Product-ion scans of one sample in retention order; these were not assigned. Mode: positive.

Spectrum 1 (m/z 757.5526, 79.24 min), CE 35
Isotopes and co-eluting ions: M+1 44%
strong (>30%): 517.2994 741.6542 742.5363
medium (5-30%): 280.9644 466.1703 473.4035 479.3671 498.4496 502.4799 737.4873

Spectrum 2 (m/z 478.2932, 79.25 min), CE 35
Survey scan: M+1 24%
strong (>30%): 338.3385 339.3026 461.2675 462.3293
medium (5-30%): 337.3610
weak (<5%): 415.0759 419.2142

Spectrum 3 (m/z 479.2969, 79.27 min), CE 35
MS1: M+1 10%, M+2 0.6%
strong (>30%): 337.3748 460.2640
medium (5-30%): 338.3704 461.3409
weak (<5%): 417.1454

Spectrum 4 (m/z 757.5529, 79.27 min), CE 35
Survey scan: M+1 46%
strong (>30%): 281.3414 369.4438 498.4556 501.5145 502.2088 517.1848 517.7850 541.4659 739.3648 740.2917

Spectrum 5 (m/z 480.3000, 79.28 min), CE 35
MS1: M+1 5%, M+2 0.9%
strong (>30%): 338.3621 461.2237 462.2581
medium (5-30%): 337.2725 339.3701
weak (<5%): 418.2275

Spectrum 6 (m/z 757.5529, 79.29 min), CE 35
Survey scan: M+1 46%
strong (>30%): 517.2489 741.4807
medium (5-30%): 480.5076 482.6866 497.4777 501.7960 518.4883 569.4716 621.5424 732.4095

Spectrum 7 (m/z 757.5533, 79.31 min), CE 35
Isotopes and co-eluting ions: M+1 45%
strong (>30%): 497.5563 501.5973 517.3450 739.4319
medium (5-30%): 464.3544 479.3054 515.5104 620.8336 701.4906 715.4849

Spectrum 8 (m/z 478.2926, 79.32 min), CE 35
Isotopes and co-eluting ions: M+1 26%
strong (>30%): 338.3214 461.2383
medium (5-30%): 337.3312 339.3596 462.3246

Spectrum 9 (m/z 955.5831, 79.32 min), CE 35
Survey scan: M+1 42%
strong (>30%): 478.3463 937.8479
medium (5-30%): 696.6022 749.6745 769.4836 808.6463 862.7708 894.6650 936.7410

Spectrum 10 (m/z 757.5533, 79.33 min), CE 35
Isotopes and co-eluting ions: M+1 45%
strong (>30%): 437.2609 473.3286 517.3581 741.4514
medium (5-30%): 420.3792 479.6582 480.5056 499.0368 699.4958 742.3900

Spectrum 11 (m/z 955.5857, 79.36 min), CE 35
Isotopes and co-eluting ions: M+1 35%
strong (>30%): 478.2523
medium (5-30%): 773.3939 783.5691 818.3994 823.9492 856.7626 867.0612 893.6977 894.5574 937.4982

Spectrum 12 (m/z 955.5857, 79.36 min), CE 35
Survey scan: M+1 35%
strong (>30%): 478.3193
medium (5-30%): 337.3767 460.3354 479.3264 895.8553 937.8542 938.5283
weak (<5%): 611.4822 817.1710 900.9420

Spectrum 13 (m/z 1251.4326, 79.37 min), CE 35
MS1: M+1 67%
strong (>30%): 798.9805 826.0984 850.3168 947.4985 1232.5378

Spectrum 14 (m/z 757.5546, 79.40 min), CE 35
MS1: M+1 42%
strong (>30%): 479.6849 497.2767 501.4014 535.4707 738.2943
medium (5-30%): 515.3130 614.4982 656.9645 735.5076 739.6625

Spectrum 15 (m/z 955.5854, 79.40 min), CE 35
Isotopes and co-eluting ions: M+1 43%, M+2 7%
strong (>30%): 478.3580
medium (5-30%): 460.4176 582.1077 657.4260 706.6779 781.3786 790.3187 885.1973 900.6389
weak (<5%): 337.1888

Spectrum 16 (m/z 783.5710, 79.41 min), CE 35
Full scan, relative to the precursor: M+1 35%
strong (>30%): 381.8425 503.6855 521.3159 541.2797 674.2874 674.9029 737.1713 749.7818 751.4266 765.2247

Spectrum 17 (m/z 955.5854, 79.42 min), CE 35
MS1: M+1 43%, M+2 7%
strong (>30%): 478.2943
medium (5-30%): 461.1899 479.5179 776.9806 827.2731 893.9515 908.7340 910.7051 938.4295
weak (<5%): 800.4091

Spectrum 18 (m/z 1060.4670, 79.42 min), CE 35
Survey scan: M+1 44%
strong (>30%): 1042.4988
medium (5-30%): 601.3896 619.5072 748.4213 766.4067 895.2452 913.6139 931.1550 1024.6504 1041.4861

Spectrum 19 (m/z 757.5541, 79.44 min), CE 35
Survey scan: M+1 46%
strong (>30%): 497.3853 501.4478 573.4171 719.4788 738.4198 739.4476
medium (5-30%): 548.4974 675.9042 683.2670 698.8479

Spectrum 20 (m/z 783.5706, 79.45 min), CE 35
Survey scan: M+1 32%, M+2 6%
strong (>30%): 765.4167
medium (5-30%): 501.3889 517.2343 519.5720 636.5167 646.8200 721.3481 738.7578 739.4178 761.9570

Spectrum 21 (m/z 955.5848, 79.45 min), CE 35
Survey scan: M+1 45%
strong (>30%): 478.3765
medium (5-30%): 337.3359 460.1907 479.3403 938.5925
weak (<5%): 629.4377 827.9584

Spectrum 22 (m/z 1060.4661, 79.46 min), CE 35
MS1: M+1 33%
strong (>30%): 766.3517 1041.8030 1042.5990
medium (5-30%): 619.5096 637.2678 748.4656 895.4299 913.3571 931.4521 1024.4976

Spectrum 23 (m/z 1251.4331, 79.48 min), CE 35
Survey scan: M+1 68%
strong (>30%): 704.0605 738.2744 855.3173 872.8442 919.1927 1038.5669 1083.8553 1106.3641

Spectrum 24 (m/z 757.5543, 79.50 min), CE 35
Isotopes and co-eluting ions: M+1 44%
strong (>30%): 501.4036 739.2255
medium (5-30%): 464.3285 606.8416 635.4016 654.3444 657.3162 715.0102 725.6465 738.3420

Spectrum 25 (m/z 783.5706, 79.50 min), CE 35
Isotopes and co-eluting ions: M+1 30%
strong (>30%): 326.3525 397.1742 662.1819 690.0571 728.3491 746.7028 753.3036 764.5172 765.3320 767.7292

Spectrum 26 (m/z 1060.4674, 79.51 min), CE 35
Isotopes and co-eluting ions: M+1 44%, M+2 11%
strong (>30%): 766.3425 1042.4836
medium (5-30%): 601.3761 619.4872 748.4878 913.5923 931.4869 1024.0968 1024.7191 1041.4153

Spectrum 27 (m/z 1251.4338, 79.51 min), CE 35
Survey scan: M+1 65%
strong (>30%): 964.1549 981.8915 992.4965 1066.3135

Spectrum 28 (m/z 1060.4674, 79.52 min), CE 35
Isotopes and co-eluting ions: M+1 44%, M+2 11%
strong (>30%): 748.4408 766.3116 1042.4612 1043.4727
medium (5-30%): 619.4356 637.2713 913.5574 914.5188 931.2246 1024.8823

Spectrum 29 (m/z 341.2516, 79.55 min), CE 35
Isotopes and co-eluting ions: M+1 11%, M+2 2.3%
strong (>30%): 325.2418

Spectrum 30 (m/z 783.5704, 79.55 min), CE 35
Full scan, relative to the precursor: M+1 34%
strong (>30%): 463.5567 468.4229 479.2341 510.2911 584.0287 635.0324 643.8550 655.4612 710.2933 761.0223

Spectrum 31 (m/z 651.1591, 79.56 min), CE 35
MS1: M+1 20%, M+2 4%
strong (>30%): 271.1517 519.1814
medium (5-30%): 565.0145 632.5268
weak (<5%): 433.1727 633.5588

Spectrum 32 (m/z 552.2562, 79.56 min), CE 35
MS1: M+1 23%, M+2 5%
strong (>30%): 405.3859
medium (5-30%): 404.7417 423.1606 477.3083
weak (<5%): 533.6445

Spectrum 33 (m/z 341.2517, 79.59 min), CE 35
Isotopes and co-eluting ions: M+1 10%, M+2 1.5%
strong (>30%): 323.2683
weak (<5%): 247.2599

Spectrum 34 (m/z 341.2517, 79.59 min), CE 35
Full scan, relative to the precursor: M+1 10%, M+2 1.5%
strong (>30%): 325.2306

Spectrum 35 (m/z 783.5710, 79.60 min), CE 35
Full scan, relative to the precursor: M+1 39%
strong (>30%): 542.5875 572.9212 637.4084 655.4650 660.3648 684.3081 709.2045 733.2891 739.8124 766.6898

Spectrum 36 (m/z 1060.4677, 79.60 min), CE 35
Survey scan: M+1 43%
strong (>30%): 1042.6871 1043.5742
medium (5-30%): 343.0403 619.2330 766.3360 767.3839 895.8407 913.3920 914.4630 1025.6130

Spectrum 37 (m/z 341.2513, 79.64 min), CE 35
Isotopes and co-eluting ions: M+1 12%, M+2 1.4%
strong (>30%): 323.2362
medium (5-30%): 247.3108
weak (<5%): 135.0141

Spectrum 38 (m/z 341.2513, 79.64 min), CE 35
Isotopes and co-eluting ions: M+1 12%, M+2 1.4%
strong (>30%): 325.2854

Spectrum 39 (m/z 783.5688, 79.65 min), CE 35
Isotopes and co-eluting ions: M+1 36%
strong (>30%): 586.3586 605.5028 636.4152 637.4821 641.0460 655.5375 723.5656 751.8079 766.2196 766.9837

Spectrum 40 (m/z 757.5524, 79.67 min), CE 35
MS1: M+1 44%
strong (>30%): 479.5208 497.3159 501.5393 692.9210
medium (5-30%): 429.2881 628.2259 629.2339 725.6236 728.6633 739.5323

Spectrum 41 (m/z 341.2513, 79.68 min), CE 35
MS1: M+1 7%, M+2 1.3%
strong (>30%): 323.2684
weak (<5%): 247.2753 305.2481

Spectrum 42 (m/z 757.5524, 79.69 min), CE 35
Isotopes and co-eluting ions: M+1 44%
strong (>30%): 502.4977 517.1840 529.4709 741.5867
medium (5-30%): 320.1287 381.3237 501.4055 630.4890 740.9585 742.3629

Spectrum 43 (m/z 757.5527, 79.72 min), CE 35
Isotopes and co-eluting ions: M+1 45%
strong (>30%): 371.1900 497.6679 501.4379 739.5333
medium (5-30%): 281.0666 403.3970 479.6746 521.3873 627.6533 740.5421

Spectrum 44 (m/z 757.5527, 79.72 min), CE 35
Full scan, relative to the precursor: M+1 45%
strong (>30%): 517.4158 529.4146 741.5811
medium (5-30%): 482.3783 499.4945 501.6777 656.3824 667.8397 707.3578 742.4997

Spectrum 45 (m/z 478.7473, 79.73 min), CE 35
strong (>30%): 337.3102 460.2372
medium (5-30%): 405.6629 414.2446 441.3124

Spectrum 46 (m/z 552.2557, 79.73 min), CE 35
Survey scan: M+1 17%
strong (>30%): 405.2298
medium (5-30%): 370.2031 423.2382 477.3488 534.3295

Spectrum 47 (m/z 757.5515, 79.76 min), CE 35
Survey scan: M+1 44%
strong (>30%): 225.1857 461.8347 479.5181 497.6698 501.4618 595.6168 725.5147 735.6028 739.6157 740.4936

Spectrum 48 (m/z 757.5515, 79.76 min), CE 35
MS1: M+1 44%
strong (>30%): 517.4014 529.4984
medium (5-30%): 402.0200 485.2388 501.5184 502.5728 512.2657 740.9330 741.5712 742.4949

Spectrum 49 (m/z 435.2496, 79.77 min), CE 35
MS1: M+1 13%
strong (>30%): 403.3316
medium (5-30%): 289.1956 306.2308 386.2271 390.3595 417.2275 418.1870
weak (<5%): 358.2871 399.3585 405.3395

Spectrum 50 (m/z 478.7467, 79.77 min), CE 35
strong (>30%): 337.3259 460.2768
medium (5-30%): 405.7036 414.2995 441.3009
weak (<5%): 417.2664

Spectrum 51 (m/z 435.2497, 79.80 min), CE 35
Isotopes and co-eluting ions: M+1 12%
strong (>30%): 403.2745
medium (5-30%): 289.2639 306.1523 358.3917 386.2683 390.2710 399.3439 405.2684 417.2796
weak (<5%): 156.0150

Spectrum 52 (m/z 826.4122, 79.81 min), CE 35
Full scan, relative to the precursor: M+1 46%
strong (>30%): 808.2676
medium (5-30%): 679.4609 697.4719 733.6852 790.2104
weak (<5%): 505.1915 533.3727 809.3030

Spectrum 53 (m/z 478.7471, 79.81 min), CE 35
strong (>30%): 337.3158 414.2302 460.3117
medium (5-30%): 362.8344 441.3484 450.4146 470.0878
weak (<5%): 300.2998

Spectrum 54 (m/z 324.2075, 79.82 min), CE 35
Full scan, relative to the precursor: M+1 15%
strong (>30%): 268.1309

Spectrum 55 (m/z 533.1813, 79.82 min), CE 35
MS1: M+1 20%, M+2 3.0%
strong (>30%): 339.2444 448.0807 514.5091 515.4025
medium (5-30%): 347.3466 411.5013 449.5031 465.0040 473.4609 497.3413

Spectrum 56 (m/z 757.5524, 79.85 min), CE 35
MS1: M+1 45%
strong (>30%): 497.4866 501.5116 519.2875 715.4561 738.5956 739.7230
medium (5-30%): 605.1371 690.8001 716.6380 725.3176

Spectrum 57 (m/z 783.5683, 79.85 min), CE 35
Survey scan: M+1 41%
strong (>30%): 503.4960 521.4554 619.4053 621.4124 651.1629 734.7703 746.6223 759.8873 764.8887
medium (5-30%): 442.3248

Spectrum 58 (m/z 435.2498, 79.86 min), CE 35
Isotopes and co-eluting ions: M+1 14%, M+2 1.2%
strong (>30%): 403.2925
medium (5-30%): 289.1924 306.3296 358.3423 386.2376 390.3276 405.3141 417.1640
weak (<5%): 399.3769

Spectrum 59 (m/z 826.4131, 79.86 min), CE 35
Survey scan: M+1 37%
strong (>30%): 808.4515
medium (5-30%): 274.2180 679.2238 697.2377 733.5921 790.4411 793.7248 794.6461 807.8129
weak (<5%): 499.3225

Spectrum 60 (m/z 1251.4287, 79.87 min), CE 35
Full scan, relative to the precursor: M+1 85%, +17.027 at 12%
strong (>30%): 642.1695 880.6105 917.3643 945.7725 955.4705 993.4966 1103.5587 1143.3193 1158.1312 1214.2415

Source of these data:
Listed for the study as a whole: Petroselinum crispum, blank sample
Mass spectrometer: LTQ-FT (Thermo Fisher Scientific)
Run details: organism: Petroselinum crispum; treatment: cultivation shelf grown, 34S labeled; tissue: root; cultivar: Paramount
Project: LC-MS analysis of parsley
Accession: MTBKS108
